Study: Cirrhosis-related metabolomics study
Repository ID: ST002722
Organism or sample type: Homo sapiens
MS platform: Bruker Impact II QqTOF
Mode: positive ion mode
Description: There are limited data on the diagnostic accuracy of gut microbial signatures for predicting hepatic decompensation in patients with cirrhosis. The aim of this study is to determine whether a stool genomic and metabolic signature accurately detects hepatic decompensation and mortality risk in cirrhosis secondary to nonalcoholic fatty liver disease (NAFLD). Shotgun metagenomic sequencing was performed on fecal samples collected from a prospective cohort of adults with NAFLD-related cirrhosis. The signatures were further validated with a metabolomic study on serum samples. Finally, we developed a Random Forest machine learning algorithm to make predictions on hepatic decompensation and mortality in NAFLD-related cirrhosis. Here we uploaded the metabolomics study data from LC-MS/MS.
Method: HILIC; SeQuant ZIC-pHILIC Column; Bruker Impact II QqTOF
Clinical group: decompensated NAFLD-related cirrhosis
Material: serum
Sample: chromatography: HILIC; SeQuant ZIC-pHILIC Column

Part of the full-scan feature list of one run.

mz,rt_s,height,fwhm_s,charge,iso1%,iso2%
102.132,917,5.6e2,11,-,-,-
147.119,918,5.9e2,8,-,-,-
311.208,920,8.3e2,26,-,-,-
178.065,920,7.2e2,15,-,-,-
157.086,920,4.9e2,6,-,-,-
130.092,921,1.3e3,16,-,-,-
162.137,922,8.6e2,11,-,-,-
116.075,922,5.2e2,4,-,-,-
86.101,922,4.7e2,10,-,-,-
173.991,923,4.9e2,4,-,-,-
264.225,924,4.8e2,11,-,-,-
203.156,924,4.1e2,6,-,-,-
111.060,925,5.7e2,9,-,-,-
81.035,925,4.5e2,4,-,-,-
191.146,926,1.1e3,14,-,-,-
126.060,927,4.4e2,4,-,-,-
175.034,929,5.7e2,8,-,-,-
274.030,931,6.3e2,6,-,-,-
170.098,933,6.2e2,9,-,-,-
311.208,933,5.8e2,10,-,-,-
487.222,934,8.3e2,12,-,-,-
132.107,935,4.5e2,5,-,-,-
157.023,936,8.8e2,5,-,-,-
173.992,938,4.9e2,5,-,-,-
157.023,942,7.6e2,6,-,-,-
81.036,943,4.7e2,6,-,-,-
159.003,943,4.6e2,6,-,-,-
353.138,943,4.5e2,6,-,-,-
175.034,944,4.8e2,9,-,-,-
331.155,944,2.0e3,21,-,-,-
639.317,944,4.5e2,7,-,-,-
110.076,946,5.6e2,16,-,-,-
173.992,947,5.8e2,5,-,-,-
310.176,948,1.8e3,23,-,-,-
132.108,949,6.1e2,11,-,-,-
311.208,953,7.7e2,10,-,-,-
157.023,955,6.8e2,41,-,-,-
125.076,955,6.4e2,4,-,-,-
189.141,959,1.3e3,12,-,-,-
175.126,959,5.6e2,9,-,-,-
119.093,959,5.4e2,5,-,-,-
173.990,959,5.1e2,16,-,-,-
110.076,961,5.9e2,5,-,-,-
161.134,962,7.1e2,20,-,-,-
311.209,962,5.4e2,9,-,-,-
132.107,962,4.4e2,9,-,-,-
170.100,964,8.6e2,30,-,-,-
149.123,966,1.6e3,14,-,-,-
623.388,967,6.3e2,8,-,-,-
101.112,970,1.4e3,12,-,-,-
102.096,970,8.1e2,21,-,-,-
191.083,970,7.7e2,31,-,-,-
645.368,970,5.6e2,9,-,-,-
315.207,972,1.1e3,20,-,-,-
358.208,972,7.4e2,23,-,-,-
112.081,972,5.8e2,11,-,-,-
132.107,972,4.7e2,7,-,-,-
477.281,973,7.9e2,14,-,-,-
212.102,973,6.4e2,21,-,-,-
311.207,979,4.8e2,6,-,-,-
337.180,981,2.3e3,20,-,-,-
550.916,986,6.3e2,9,-,-,-
279.210,988,1.3e3,16,-,-,-
135.108,992,7.5e2,14,-,-,-
138.058,993,5.1e2,14,-,-,-
155.980,999,1.1e3,25,-,-,-
157.023,1000,6.4e2,25,-,-,-
125.076,1000,4.8e2,22,-,-,-
173.990,1002,6.8e2,20,-,-,-
287.176,1002,4.3e2,10,-,-,-
132.107,1003,6.7e2,27,-,-,-
190.143,1003,8.4e2,17,-,-,-
309.161,1003,4.9e2,6,-,-,-
116.095,1004,4.9e2,4,-,-,-
72.085,1004,4.1e2,6,-,-,-
175.034,1007,6.1e2,10,-,-,-
311.208,1008,6.2e2,14,-,-,-
169.100,1010,3.7e2,6,-,-,-
102.133,1015,4.5e2,5,-,-,-
309.170,1015,5.6e2,5,-,-,-
132.107,1020,6.8e2,6,-,-,-
371.220,1020,1.5e3,7,-,-,-
349.238,1020,1.1e3,9,-,-,-
292.205,1024,1.5e3,13,-,-,-
130.103,1024,1.5e3,13,-,-,-
140.074,1024,1.7e3,10,-,-,-
82.030,1024,8.9e2,12,-,-,-
404.981,1027,2.2e3,19,-,-,-
240.974,1027,2.0e3,13,-,-,-
179.096,1027,1.6e3,16,-,-,-
533.087,1027,7.2e2,9,-,-,-
781.002,1030,1.8e3,12,-,-,-
896.997,1030,1.7e3,12,-,-,-
740.002,1030,1.6e3,12,-,-,-
822.012,1030,1.5e3,18,-,-,-
979.009,1030,1.5e3,15,-,-,-
822.512,1030,7.3e2,15,-,-,-
177.067,1030,4.7e2,21,-,-,-
547.104,1033,1.6e3,15,-,-,-
465.100,1033,1.5e3,18,-,-,-
